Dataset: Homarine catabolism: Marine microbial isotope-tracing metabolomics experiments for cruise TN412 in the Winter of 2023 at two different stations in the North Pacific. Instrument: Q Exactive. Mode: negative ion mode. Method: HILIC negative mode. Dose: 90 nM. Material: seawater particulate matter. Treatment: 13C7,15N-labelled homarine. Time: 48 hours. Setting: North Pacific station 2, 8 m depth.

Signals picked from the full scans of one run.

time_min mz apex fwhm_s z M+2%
1.67 273.263 5.6e4 13 - -
1.67 227.105 4.3e4 14 - -
1.67 110.071 4.1e4 24 - -
1.68 161.046 1.4e5 24 - -
1.68 199.097 1.3e5 5 - -
1.68 85.003 8.7e4 8 - -
1.68 110.024 7.9e4 27 - -
1.68 123.019 7.7e4 17 - -
1.68 73.016 7.5e4 28 - -
1.68 167.960 4.1e4 4 - -
1.68 196.170 3.9e4 7 - -
1.70 96.987 2.8e5 65 - -
1.70 150.030 7.6e4 19 - -
1.71 271.086 8.0e4 4 - -
1.71 178.062 4.8e4 9 - -
1.71 177.091 4.6e4 4 - -
1.73 89.042 1.0e5 9 - -
1.73 184.007 4.8e4 10 - -
1.74 143.107 1.8e5 8 - -
1.74 173.022 1.3e5 6 - -
1.74 151.039 7.6e4 17 - -
1.76 179.034 1.7e5 5 - -
1.77 61.001 3.5e5 5 - -
1.77 71.013 7.7e4 31 - -
1.77 295.406 7.0e4 22 - -
1.77 683.439 5.2e4 8 - -
1.77 103.028 4.1e4 14 - -
1.82 214.969 5.9e4 4 - -
1.82 239.106 4.7e4 11 - -
1.85 165.019 8.2e4 7 - -
1.85 146.965 5.0e4 13 - -
1.85 83.043 4.5e4 9 - -
1.88 159.007 1.3e5 6 - -
1.88 197.082 9.5e4 8 - -
1.88 392.847 8.2e4 5 - -
1.88 356.886 4.3e4 10 - -
1.88 791.742 4.1e4 11 - -
1.89 176.843 1.7e5 6 - -
1.89 180.840 9.9e4 5 - -
1.89 178.843 8.3e4 6 - -
1.89 96.976 4.7e4 7 - -
1.89 93.028 4.0e4 34 - -
1.91 383.882 8.6e4 4 - -
1.91 218.105 5.3e4 17 - -
1.92 129.091 9.9e4 8 - -
1.92 211.073 4.3e4 10 - -
1.94 213.089 7.7e4 4 - -
1.94 193.073 6.4e4 14 - -
1.94 333.120 5.4e4 5 - -
1.94 312.903 4.6e4 15 - -
1.96 107.037 1.0e5 16 - -
1.96 135.044 1.0e5 7 - -
1.96 61.036 9.3e4 25 - -
1.96 117.045 6.0e4 15 - -
1.96 273.098 5.5e4 8 - -
1.96 293.176 5.3e4 9 - -
1.96 112.039 4.1e4 6 - -
1.97 122.035 2.9e5 10 - -
1.97 214.081 1.1e5 11 - -
1.97 242.176 7.7e4 10 - -
1.97 119.035 4.2e4 17 - -
1.99 112.985 1.1e5 6 - -
1.99 61.027 7.8e4 24 - -
1.99 171.102 6.8e4 15 - -
1.99 131.061 4.2e4 12 - -
2.00 514.326 6.9e4 24 - -
2.00 235.121 6.8e4 50 - -
2.02 87.008 4.1e4 7 - -
2.03 239.140 5.5e4 57 - -
2.03 146.965 4.5e4 10 - -
2.05 227.092 1.5e5 8 - -
2.05 513.330 8.0e4 19 - -
2.05 452.333 6.2e4 19 - -
2.06 211.912 5.5e4 8 - -
2.06 184.007 5.3e4 28 - -
2.06 135.970 5.3e4 21 - -
2.09 61.001 2.8e5 6 - -
2.09 224.985 1.7e5 6 - -
2.09 300.182 1.1e5 10 - -
2.09 154.087 8.7e4 22 - -
2.09 319.104 5.6e4 4 - -
2.09 375.130 5.6e4 13 - -
2.09 157.012 5.2e4 11 - -
2.09 683.439 4.6e4 11 - -
2.09 146.024 4.2e4 16 - -
2.09 199.170 4.1e4 7 - -
2.11 214.081 1.0e5 10 - -
2.11 590.815 7.5e4 10 - -
2.11 151.050 6.7e4 16 - -
2.11 199.007 6.2e4 5 - -
2.11 110.071 3.9e4 18 - -
2.12 193.108 1.1e5 6 - -
2.12 105.055 7.6e4 6 - -
2.12 255.087 6.5e4 5 - -
2.12 96.044 4.4e4 12 - -
2.14 451.329 2.1e5 24 - -
2.14 61.004 7.4e4 37 - -
2.14 179.038 6.7e4 4 - -
2.15 138.019 1.1e5 11 - -
2.15 129.055 8.9e4 5 - -
2.15 300.980 8.4e4 8 - -
2.15 137.023 7.8e4 4 - -
2.15 96.019 5.4e4 10 - -
2.17 149.060 2.1e5 5 - -
2.17 104.024 1.2e5 4 - -
2.17 94.004 8.9e4 10 - -
2.17 143.035 6.5e4 37 - -
2.17 293.177 5.6e4 11 - -
2.17 295.406 5.3e4 7 - -
2.17 337.906 5.0e4 8 - -
2.17 212.132 4.3e4 28 - -
2.18 122.035 4.3e5 25 - -
2.18 115.075 3.6e5 6 - -
2.18 97.040 2.5e5 11 - -
2.18 108.019 1.8e5 30 - -
2.18 84.019 1.1e5 11 - -
2.18 148.062 1.1e5 13 - -
2.18 135.030 1.1e5 12 - -
2.18 147.030 8.9e4 15 - -
2.18 61.027 7.7e4 14 - -
2.18 146.054 7.5e4 27 - -
2.18 211.073 7.4e4 18 - -
2.18 139.050 7.3e4 6 - -
2.18 115.050 7.1e4 23 - -
2.18 137.046 6.9e4 19 - -
2.18 119.035 6.4e4 10 - -
2.18 68.024 6.4e4 19 - -
2.18 183.102 6.4e4 5 - -
2.18 179.057 5.9e4 26 - -
2.18 103.027 5.8e4 10 - -
2.18 87.008 4.3e4 25 - -
2.18 176.057 4.3e4 13 - -
2.18 146.046 4.3e4 16 - -
2.20 336.889 4.4e4 4 - -
2.21 92.020 2.3e5 4 - -
2.21 283.119 8.7e4 9 - -
2.21 167.960 6.2e4 24 - -
2.23 93.018 1.8e5 5 - -
2.23 93.000 1.5e5 5 - -
2.23 305.125 8.3e4 7 - -
2.23 196.062 5.3e4 5 - -
2.23 101.023 4.2e4 5 - -
2.24 93.019 1.4e5 7 - -
2.26 213.044 1.6e5 5 - -
2.26 98.955 1.5e5 8 - -
2.26 373.081 5.6e4 7 - -
2.26 157.086 5.0e4 16 - -
2.27 131.070 1.5e5 5 - -
2.27 351.103 7.4e4 8 - -
2.27 139.006 6.3e4 5 - -
2.27 173.118 6.0e4 4 - -
2.27 112.039 5.7e4 20 - -
2.27 215.056 5.0e4 6 - -
2.27 139.003 4.7e4 5 - -
2.27 125.071 4.6e4 15 - -
2.27 85.003 4.3e4 10 - -
2.27 230.105 4.3e4 9 - -
2.29 143.070 5.5e4 7 - -
2.29 199.061 4.6e4 13 - -
2.30 76.987 1.9e5 14 - -
2.30 115.039 7.4e4 6 - -
2.30 61.004 6.4e4 33 - -
2.30 73.016 6.4e4 5 - -
2.30 121.059 6.0e4 21 - -
2.30 176.046 5.1e4 10 - -
2.30 187.073 4.5e4 25 - -
2.30 139.062 4.3e4 15 - -
2.32 101.060 2.1e5 8 - -
2.32 166.062 5.1e4 11 - -
2.32 200.057 4.0e4 10 - -
2.33 237.089 5.0e4 9 - -
2.33 61.010 4.6e4 10 - -
2.35 61.001 2.7e5 13 - -
2.36 246.930 9.1e4 9 - -
2.36 738.758 7.1e4 8 - -
2.36 140.965 6.6e4 50 - -
2.36 123.970 5.8e4 14 - -
2.36 312.902 4.1e4 31 - -
2.38 85.028 1.7e5 107 - -
2.38 303.903 6.6e4 12 - -
2.38 250.037 6.0e4 20 - -
2.38 201.089 4.7e4 13 - -
2.39 389.872 5.2e4 16 - -
2.39 771.743 5.0e4 14 - -
2.39 209.045 4.7e4 9 - -
2.41 206.046 1.1e5 124 - -
2.41 265.130 6.3e4 10 - -
2.41 211.074 4.7e4 13 - -
2.41 255.100 4.1e4 12 - -
2.44 272.019 8.0e4 38 - -
2.44 170.996 5.1e4 20 - -
2.46 180.958 8.6e4 27 - -
2.49 526.828 4.8e4 14 - -
2.49 103.027 3.9e4 14 - -
2.49 111.044 3.9e4 15 - -
2.50 159.030 5.8e4 16 - -
2.50 178.062 4.3e4 18 - -
2.52 336.889 6.3e4 9 - -
2.53 409.867 4.2e4 7 - -
2.55 94.029 1.0e5 16 - -
